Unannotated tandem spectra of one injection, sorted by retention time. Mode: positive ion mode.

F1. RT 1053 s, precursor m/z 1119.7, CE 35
957.1 / 75; 1089.7 / 100

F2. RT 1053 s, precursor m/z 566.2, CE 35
192.2 / 5; 207.2 / 40; 225.0 / 100; 281.3 / 5; 299.6 / 4
310.7 / 6; 324.3 / 6; 325.4 / 8; 369.1 / 18; 379.2 / 4
386.5 / 48; 419.1 / 8; 474.1 / 25; 491.0 / 5; 524.7 / 11
531.1 / 5; 547.5 / 11; 548.5 / 23; 557.4 / 5

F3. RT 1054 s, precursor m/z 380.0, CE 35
311.9 / 100

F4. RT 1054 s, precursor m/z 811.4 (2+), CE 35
666.1 / 10; 666.9 / 6; 680.1 / 49; 681.0 / 10; 722.6 / 13
727.9 / 7; 736.6 / 100; 737.5 / 26; 788.2 / 18; 789.1 / 5
793.1 / 9; 794.1 / 5; 802.2 / 4; 1065.5 / 7; 1066.5 / 7
1164.5 / 14; 1165.6 / 14; 1166.7 / 4; 1221.6 / 6; 1222.6 / 6

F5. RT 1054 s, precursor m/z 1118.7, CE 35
486.6 / 100

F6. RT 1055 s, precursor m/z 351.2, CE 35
139.2 / 6; 145.2 / 11; 157.1 / 16; 158.1 / 51; 175.1 / 81
177.1 / 100; 201.1 / 15; 291.2 / 14; 292.2 / 5; 333.2 / 68
334.2 / 88

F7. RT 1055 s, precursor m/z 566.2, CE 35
163.3 / 6; 183.5 / 8; 207.1 / 58; 225.0 / 100; 268.2 / 9
271.1 / 12; 308.4 / 7; 310.3 / 6; 324.1 / 7; 368.5 / 18
386.4 / 43; 446.0 / 11; 447.0 / 6; 465.2 / 12; 512.8 / 15
530.0 / 9; 530.8 / 20; 534.3 / 14; 538.2 / 12; 548.0 / 35
548.7 / 8; 555.0 / 19

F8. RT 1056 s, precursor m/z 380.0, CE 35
311.9 / 100

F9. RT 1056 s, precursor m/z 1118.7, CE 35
763.1 / 100

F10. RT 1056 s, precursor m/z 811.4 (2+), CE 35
665.9 / 7; 666.5 / 10; 680.1 / 78; 681.0 / 14; 722.3 / 8
723.1 / 16; 727.7 / 5; 736.5 / 83; 737.1 / 100; 788.2 / 36
789.1 / 4; 793.3 / 11; 794.1 / 7; 802.1 / 6; 994.4 / 5
1065.5 / 8; 1066.5 / 7; 1164.5 / 25; 1165.5 / 22; 1166.6 / 6
1221.6 / 8; 1222.5 / 6

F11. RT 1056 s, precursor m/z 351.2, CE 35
139.2 / 6; 145.1 / 9; 157.2 / 18; 158.2 / 57; 175.3 / 91
177.1 / 100; 201.1 / 11; 273.1 / 5; 290.5 / 4; 291.1 / 12
333.2 / 68; 334.2 / 83

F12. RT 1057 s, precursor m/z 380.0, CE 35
311.9 / 100

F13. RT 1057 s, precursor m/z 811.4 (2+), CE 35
666.5 / 14; 679.9 / 20; 680.5 / 42; 722.8 / 19; 736.4 / 40
737.1 / 100; 788.2 / 21; 789.0 / 8; 793.3 / 7; 794.2 / 5
1065.5 / 7; 1066.5 / 8; 1164.5 / 12; 1165.5 / 18; 1221.6 / 5
1222.7 / 8

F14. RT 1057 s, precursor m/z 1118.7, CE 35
1085.4 / 100

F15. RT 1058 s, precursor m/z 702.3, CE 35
219.1 / 100; 236.8 / 21; 245.4 / 8; 358.1 / 5; 397.6 / 8
442.3 / 4; 522.6 / 13; 539.0 / 8; 571.6 / 4; 613.9 / 9
643.7 / 6; 644.8 / 7; 684.6 / 13; 686.2 / 10; 688.4 / 10

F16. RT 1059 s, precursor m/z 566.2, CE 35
189.3 / 23; 206.4 / 29; 207.1 / 24; 225.2 / 31; 229.7 / 39
270.2 / 39; 311.2 / 30; 327.2 / 33; 374.4 / 42; 436.3 / 30
474.8 / 67; 484.9 / 84; 499.3 / 22; 507.1 / 42; 509.2 / 21
513.2 / 23; 520.7 / 36; 529.5 / 93; 531.1 / 38; 538.6 / 28
548.3 / 77; 549.0 / 100

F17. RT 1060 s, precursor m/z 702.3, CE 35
219.2 / 100; 236.8 / 15; 358.2 / 9; 522.5 / 13; 536.3 / 4
571.1 / 9; 684.2 / 5

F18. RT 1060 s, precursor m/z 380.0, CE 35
312.0 / 100

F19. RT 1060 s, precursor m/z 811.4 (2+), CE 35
665.8 / 5; 666.4 / 10; 680.1 / 50; 681.0 / 17; 722.7 / 13
728.5 / 5; 736.7 / 100; 737.5 / 27; 788.2 / 21; 788.9 / 5
793.2 / 5; 794.0 / 7; 802.0 / 9; 1065.6 / 7; 1066.5 / 5
1164.6 / 13; 1165.6 / 14; 1221.6 / 6; 1222.6 / 6

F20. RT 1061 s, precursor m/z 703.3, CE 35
219.0 / 38; 220.1 / 42; 273.3 / 30; 308.2 / 11; 429.2 / 8
503.4 / 35; 504.4 / 14; 506.1 / 11; 520.7 / 36; 534.3 / 17
541.2 / 15; 554.1 / 8; 558.0 / 8; 572.7 / 8; 586.2 / 23
613.5 / 14; 685.1 / 100; 686.6 / 23

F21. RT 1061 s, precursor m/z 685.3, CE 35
219.2 / 60; 341.0 / 21; 342.2 / 64; 356.3 / 24; 425.4 / 19
430.1 / 44; 432.3 / 27; 475.3 / 58; 476.3 / 81; 485.6 / 40
493.4 / 31; 499.0 / 23; 503.1 / 51; 523.1 / 43; 548.1 / 27
561.3 / 47; 566.4 / 75; 570.2 / 34; 641.2 / 20; 650.0 / 26
652.7 / 100; 675.7 / 54

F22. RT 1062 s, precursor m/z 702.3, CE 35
219.1 / 100; 236.9 / 12; 336.3 / 10; 371.0 / 4; 458.7 / 6
521.3 / 6; 522.6 / 7; 625.1 / 9; 685.2 / 7

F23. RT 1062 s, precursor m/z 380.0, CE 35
312.0 / 100

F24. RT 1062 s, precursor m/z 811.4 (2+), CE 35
666.1 / 11; 679.8 / 23; 680.5 / 32; 722.7 / 13; 723.6 / 6
727.7 / 6; 736.6 / 100; 737.5 / 20; 788.1 / 16; 793.2 / 8
801.9 / 5; 1065.6 / 4; 1066.5 / 5; 1164.6 / 15; 1165.6 / 12
1221.6 / 7; 1222.7 / 6

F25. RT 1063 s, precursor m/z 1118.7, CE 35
668.3 / 27; 730.2 / 29; 987.5 / 61; 1006.6 / 81; 1082.7 / 100

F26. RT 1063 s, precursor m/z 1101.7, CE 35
339.3 / 5; 485.3 / 17; 486.3 / 7; 504.3 / 6; 607.3 / 8
632.2 / 4; 647.3 / 28; 665.3 / 100; 891.4 / 8; 892.4 / 8
970.5 / 4; 1043.5 / 17; 1083.5 / 23

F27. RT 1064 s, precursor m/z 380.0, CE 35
311.9 / 100

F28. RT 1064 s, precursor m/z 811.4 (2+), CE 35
666.2 / 12; 679.8 / 17; 680.5 / 40; 722.8 / 12; 736.7 / 100
737.5 / 18; 787.8 / 7; 788.6 / 19; 793.1 / 5; 794.0 / 8
994.4 / 4; 1065.5 / 5; 1066.5 / 6; 1164.5 / 12; 1165.6 / 15
1166.7 / 5; 1221.5 / 4; 1222.6 / 7

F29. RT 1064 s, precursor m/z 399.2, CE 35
131.1 / 23; 161.1 / 5; 163.1 / 87; 201.1 / 16; 205.1 / 10
219.1 / 12; 237.1 / 100

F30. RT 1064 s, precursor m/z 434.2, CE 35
237.0 / 40; 255.1 / 56; 398.5 / 46; 399.1 / 100; 416.1 / 6

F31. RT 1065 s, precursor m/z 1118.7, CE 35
450.0 / 44; 469.2 / 89; 476.2 / 24; 770.4 / 85; 836.1 / 100
1036.3 / 93; 1042.0 / 28

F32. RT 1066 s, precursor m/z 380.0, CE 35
311.9 / 100

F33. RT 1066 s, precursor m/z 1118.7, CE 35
816.3 / 70; 1060.2 / 100; 1090.4 / 70

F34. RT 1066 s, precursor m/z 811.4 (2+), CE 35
666.5 / 12; 680.2 / 49; 681.0 / 17; 723.0 / 15; 727.8 / 5
736.7 / 100; 737.5 / 26; 788.3 / 18; 789.0 / 7; 793.3 / 6
794.1 / 7; 994.6 / 4; 1065.5 / 5; 1066.4 / 8; 1164.5 / 11
1165.5 / 14; 1166.7 / 5; 1221.5 / 6; 1222.6 / 7

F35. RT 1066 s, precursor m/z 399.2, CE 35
131.1 / 35; 148.1 / 5; 161.2 / 5; 163.1 / 100; 201.2 / 15
205.0 / 5; 219.2 / 15; 237.2 / 93

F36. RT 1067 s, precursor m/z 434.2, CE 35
163.1 / 4; 237.1 / 33; 255.1 / 48; 398.5 / 36; 399.1 / 100
402.1 / 5; 415.9 / 6; 416.8 / 4

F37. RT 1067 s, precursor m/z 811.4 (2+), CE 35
665.8 / 5; 666.6 / 11; 680.1 / 52; 681.0 / 14; 722.7 / 13
727.9 / 5; 736.6 / 100; 737.5 / 21; 788.1 / 19; 788.9 / 6
793.4 / 9; 801.8 / 6; 1065.5 / 8; 1066.5 / 7; 1164.6 / 14
1165.6 / 15; 1166.6 / 5; 1221.6 / 4; 1222.6 / 7

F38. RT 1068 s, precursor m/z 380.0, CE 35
312.0 / 100

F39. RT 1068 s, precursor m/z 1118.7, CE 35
491.1 / 19; 641.2 / 13; 666.3 / 20; 836.2 / 20; 864.0 / 100
998.6 / 21

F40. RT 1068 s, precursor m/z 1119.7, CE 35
765.7 / 49; 787.9 / 100

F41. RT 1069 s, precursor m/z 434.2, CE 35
237.1 / 27; 255.1 / 25; 398.2 / 10; 399.0 / 100; 416.1 / 6

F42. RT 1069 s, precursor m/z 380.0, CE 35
311.9 / 100

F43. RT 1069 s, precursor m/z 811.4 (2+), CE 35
665.8 / 4; 666.4 / 9; 680.2 / 47; 681.0 / 8; 722.4 / 6
723.1 / 9; 736.6 / 100; 737.5 / 22; 788.1 / 20; 789.0 / 4
793.2 / 7; 794.1 / 4; 994.5 / 4; 1065.5 / 7; 1066.6 / 6
1164.6 / 14; 1165.5 / 13; 1166.5 / 5; 1221.5 / 5; 1222.5 / 6

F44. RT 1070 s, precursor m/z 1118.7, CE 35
762.3 / 82; 875.5 / 23; 957.2 / 100

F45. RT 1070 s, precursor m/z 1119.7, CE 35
571.4 / 55; 669.2 / 14; 699.5 / 28; 798.0 / 100; 930.7 / 90
1075.4 / 90; 1091.7 / 14

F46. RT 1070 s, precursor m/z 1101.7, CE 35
339.3 / 6; 485.3 / 14; 486.3 / 8; 504.2 / 5; 607.3 / 8
647.3 / 28; 665.3 / 100; 891.5 / 9; 892.5 / 6; 970.5 / 6
988.4 / 4; 1043.4 / 16; 1083.6 / 28

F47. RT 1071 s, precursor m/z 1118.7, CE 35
669.3 / 79; 904.1 / 31; 956.5 / 20; 991.1 / 84; 1060.4 / 100

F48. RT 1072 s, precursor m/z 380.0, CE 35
311.9 / 100

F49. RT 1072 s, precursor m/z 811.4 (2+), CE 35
666.3 / 17; 667.1 / 4; 680.2 / 47; 681.1 / 16; 723.1 / 14
728.0 / 7; 736.8 / 100; 737.5 / 38; 788.5 / 20; 793.4 / 7
794.1 / 7; 1065.5 / 6; 1066.5 / 7; 1164.5 / 10; 1165.6 / 18
1166.6 / 7; 1222.5 / 8; 1223.6 / 5

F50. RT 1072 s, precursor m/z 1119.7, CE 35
880.3 / 4; 927.6 / 16; 969.4 / 14; 988.0 / 42; 1027.4 / 34
1064.6 / 100; 1075.7 / 11

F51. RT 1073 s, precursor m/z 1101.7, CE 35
339.2 / 6; 485.3 / 18; 486.3 / 6; 607.3 / 12; 647.3 / 32
665.2 / 100; 891.4 / 9; 892.3 / 5; 970.4 / 6; 1043.4 / 20
1083.6 / 32

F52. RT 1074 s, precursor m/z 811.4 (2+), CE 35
665.8 / 5; 666.6 / 12; 680.2 / 45; 681.0 / 13; 722.8 / 12
723.4 / 5; 736.7 / 100; 737.5 / 32; 788.3 / 18; 789.0 / 9
793.3 / 4; 794.2 / 9; 802.0 / 5; 994.3 / 5; 995.4 / 4
1065.5 / 5; 1066.5 / 8; 1164.5 / 12; 1165.6 / 17; 1166.6 / 6
1221.7 / 5; 1222.6 / 7

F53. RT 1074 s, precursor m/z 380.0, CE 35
311.9 / 100

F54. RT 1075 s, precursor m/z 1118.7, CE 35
418.2 / 56; 794.0 / 82; 956.3 / 29; 1045.0 / 100

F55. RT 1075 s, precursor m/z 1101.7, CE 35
339.2 / 6; 391.3 / 5; 485.3 / 13; 486.3 / 6; 504.3 / 4
607.3 / 10; 632.3 / 4; 647.3 / 28; 665.3 / 100; 892.2 / 6
970.6 / 7; 1043.4 / 22; 1083.6 / 25

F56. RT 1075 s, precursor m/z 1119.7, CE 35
511.6 / 36; 782.5 / 44; 956.0 / 100; 962.7 / 31; 1021.1 / 21
1055.3 / 20; 1101.7 / 16

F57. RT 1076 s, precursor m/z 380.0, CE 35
312.0 / 100

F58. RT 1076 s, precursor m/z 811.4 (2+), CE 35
665.9 / 9; 666.5 / 12; 680.1 / 49; 680.9 / 12; 722.4 / 5
723.1 / 8; 728.2 / 5; 736.7 / 100; 737.5 / 25; 787.9 / 5
788.6 / 20; 793.3 / 6; 794.0 / 8; 1065.5 / 5; 1066.5 / 8
1164.5 / 13; 1165.6 / 15; 1221.6 / 5; 1222.5 / 7

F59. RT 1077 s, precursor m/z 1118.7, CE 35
585.3 / 100; 1044.7 / 50

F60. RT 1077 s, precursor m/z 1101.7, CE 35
339.3 / 7; 485.3 / 20; 486.2 / 10; 504.3 / 5; 607.3 / 12
647.3 / 35; 665.3 / 100; 891.5 / 10; 892.5 / 7; 970.6 / 4
988.5 / 4; 1043.5 / 21; 1083.6 / 34
